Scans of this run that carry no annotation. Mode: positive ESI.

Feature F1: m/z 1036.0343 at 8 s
low, ≤ 10 %: 124.037,547.994,944.111,944.193,945.958,946.009,1022.030
mid, 10–30 %: 115.035,526.507,922.001,944.996
top, > 70 %: 943.994

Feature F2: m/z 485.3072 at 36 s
mid, 10–30 %: 86.098,110.071,129.100,143.118,144.082,147.113,166.087,208.094,225.122,226.157,227.158,242.147,245.168,355.196,356.153,485.305
high, 30–70 %: 131.118
top, > 70 %: 244.165

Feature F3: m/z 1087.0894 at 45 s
low, ≤ 10 %: 120.081,167.090,478.198,494.312,634.070,699.741,806.915,922.226,924.014
mid, 10–30 %: 166.085,923.015
top, > 70 %: 922.009

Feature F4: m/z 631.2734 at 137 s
low, ≤ 10 %: 181.139,199.141,245.071,264.106,267.116,518.172
mid, 10–30 %: 129.100,166.056,200.107,209.092,227.105,310.142,369.178,374.140,567.267,631.274
high, 30–70 %: 199.105
top, > 70 %: 263.106

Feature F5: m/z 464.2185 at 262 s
mid, 10–30 %: 116.073,183.038,215.140,225.141,226.125,229.153,235.145,239.138,247.108,311.135,320.135,358.140,408.680,409.180,409.674
high, 30–70 %: 408.177
top, > 70 %: 407.676,464.215

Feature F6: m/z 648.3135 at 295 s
mid, 10–30 %: 94.065,146.072,201.123,207.145,211.019,229.153,244.130,297.203,361.181,427.171,438.165,505.249,551.260,568.249,581.226,609.326,632.243
top, > 70 %: 648.308

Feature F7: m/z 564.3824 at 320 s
top, > 70 %: 132.085,149.009,175.117,183.087,193.224,227.100,229.147,277.992,326.963,387.045,434.844,445.043,455.012,458.892,464.089,473.182,561.376,564.376

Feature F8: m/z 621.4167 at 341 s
mid, 10–30 %: 96.083,110.841,127.039,155.070,184.137,265.105,326.827,374.966,385.217,397.146,397.221,406.727,456.229,471.216,527.176,541.046,605.182
top, > 70 %: 621.415

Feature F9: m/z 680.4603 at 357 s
mid, 10–30 %: 263.083,312.082
high, 30–70 %: 217.118,226.159,243.133,329.120,414.396,423.011,437.002,437.185,437.218,466.357,475.164,526.487,545.164,602.642,635.086
top, > 70 %: 680.466

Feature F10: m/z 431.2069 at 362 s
mid, 10–30 %: 98.975,107.085,149.018,151.071,172.956,202.109,203.133,205.115,205.956,240.090,266.924,280.124,326.967,349.154,391.709,399.332,404.293
top, > 70 %: 133.066

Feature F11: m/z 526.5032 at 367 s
mid, 10–30 %: 115.028,131.007,143.094,149.028,276.912,289.219,300.945,321.875,333.966,360.145,377.051,389.093,390.860,393.087,414.044,434.056
high, 30–70 %: 438.194
top, > 70 %: 437.194

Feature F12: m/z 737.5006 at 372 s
mid, 10–30 %: 114.959,134.996,176.136,190.954,193.020,196.114,291.014,320.197,437.258,508.915,543.550,573.597,575.489,607.238,661.260,686.155
high, 30–70 %: 437.191
top, > 70 %: 737.498

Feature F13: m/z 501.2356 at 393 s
low, ≤ 10 %: 145.858,225.986,279.880,309.216,314.718,318.134,319.152,341.176,355.163,389.034
mid, 10–30 %: 317.143,336.156,354.176,410.187,411.190
high, 30–70 %: 409.189
top, > 70 %: 335.154,353.163

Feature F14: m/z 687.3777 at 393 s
low, ≤ 10 %: 121.980,155.069,178.059,247.748,271.120,317.141,326.147,374.128,409.246,411.198,595.322,597.337,685.441
mid, 10–30 %: 335.154,353.163,410.191,549.484
top, > 70 %: 409.188

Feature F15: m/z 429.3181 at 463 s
low, ≤ 10 %: 148.075,152.850,158.020,205.112,216.132,222.978,266.999,325.337,368.344,385.026,389.187
mid, 10–30 %: 84.042,198.908,209.023,227.156,312.324,357.223
top, > 70 %: 429.316

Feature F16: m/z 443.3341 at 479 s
low, ≤ 10 %: 123.116,163.133,175.083,227.174,269.147,438.075,441.247
mid, 10–30 %: 166.123,185.121,212.156,241.080,249.155,280.014,318.997,331.204,335.152,364.356
top, > 70 %: 443.336

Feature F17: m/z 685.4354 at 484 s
low, ≤ 10 %: 153.130,183.111,341.316,415.226,455.143,471.233,478.320,509.242,533.227,548.465,609.390,624.020,641.419,650.219
mid, 10–30 %: 86.098,469.350,547.468
top, > 70 %: 685.438

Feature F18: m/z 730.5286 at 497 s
mid, 10–30 %: 103.079,150.975,227.108,274.987,280.153,297.260,378.918,458.282,590.512,670.535,686.509,709.412,727.491
high, 30–70 %: 685.442,687.435,687.476,688.433
top, > 70 %: 686.438

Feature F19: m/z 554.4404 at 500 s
mid, 10–30 %: 82.102,95.082,102.090,242.016,276.238,284.262,294.122,329.127,341.321,354.329,481.878,497.260,551.614,551.643
high, 30–70 %: 123.117,283.256,554.439
top, > 70 %: 340.322

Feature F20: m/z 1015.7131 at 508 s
low, ≤ 10 %: 239.240,333.298,354.272,410.898,439.915,519.291,682.318,685.556,685.999,686.364,701.382,703.442,726.478
mid, 10–30 %: 353.261,465.348,687.439
high, 30–70 %: 686.438
top, > 70 %: 685.435

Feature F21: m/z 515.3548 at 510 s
mid, 10–30 %: 87.017,115.079,178.094,194.129,215.058,245.115,311.303,315.184,345.218,363.168,368.344,377.156,415.218,419.237,443.186,475.297,512.474
top, > 70 %: 515.351

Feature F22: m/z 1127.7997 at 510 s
low, ≤ 10 %: 176.070,284.774,420.370,461.328,464.486,465.104,466.441,467.360,469.194,469.434,469.441,519.267,653.970,686.441,885.457
mid, 10–30 %: 466.356,468.441
top, > 70 %: 465.354

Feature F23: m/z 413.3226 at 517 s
low, ≤ 10 %: 95.084,132.140,140.071,145.053,181.107,199.792,213.937,217.115,408.693
mid, 10–30 %: 102.056,118.051,162.076,203.119,214.161,223.004,306.259,318.166
top, > 70 %: 413.323

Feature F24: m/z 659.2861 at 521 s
mid, 10–30 %: 117.092,195.063,221.138,225.935,229.102,267.119,341.724,379.673,383.138,428.331,439.200,496.268,521.459,582.243
high, 30–70 %: 495.266,551.325,607.390
top, > 70 %: 659.287

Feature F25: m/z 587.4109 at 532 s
mid, 10–30 %: 100.089,112.119,115.931,147.121,153.056,177.074,205.061,259.919,262.142,280.161,309.132,343.225,414.262,419.183,421.251,421.338,439.322
top, > 70 %: 587.415

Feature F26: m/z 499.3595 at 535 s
low, ≤ 10 %: 174.084,191.165,196.003,207.056,207.182,235.095,243.121,271.127,297.116,306.088,385.759,423.297,484.242,488.723,497.282
mid, 10–30 %: 335.217,336.226
top, > 70 %: 499.362

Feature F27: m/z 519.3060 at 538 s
mid, 10–30 %: 150.061,179.109,184.110,194.090,199.129,248.124,250.139,251.127,253.973,255.118,275.163,404.808,405.202,477.298,516.394,517.442
high, 30–70 %: 517.356
top, > 70 %: 519.305

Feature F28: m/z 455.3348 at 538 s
low, ≤ 10 %: 175.009,233.164,237.111,241.175,289.723,294.255,301.239,334.025,344.198,393.214,402.484,410.367,414.266,452.314
mid, 10–30 %: 184.858,231.095,387.170
top, > 70 %: 455.335

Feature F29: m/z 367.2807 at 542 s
mid, 10–30 %: 183.186,223.091,294.183,327.362,349.306,356.394,365.267
high, 30–70 %: 161.040,183.816,184.175,193.053,258.173,266.233,267.070,323.203,325.329,365.191
top, > 70 %: 324.324

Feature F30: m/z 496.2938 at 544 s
mid, 10–30 %: 100.111,125.002,125.058,137.134,146.907,176.057,182.896,207.102,223.123,226.881,267.184,377.306,382.370,399.121,438.229,494.462,494.570
top, > 70 %: 496.296

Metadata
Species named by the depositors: Homo sapiens
Instrument: maXis
Preparation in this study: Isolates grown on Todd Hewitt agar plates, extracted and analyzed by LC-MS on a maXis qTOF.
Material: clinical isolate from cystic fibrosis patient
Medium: Todd Hewitt agar
Project: CF Strains Todd Hewitt Agar
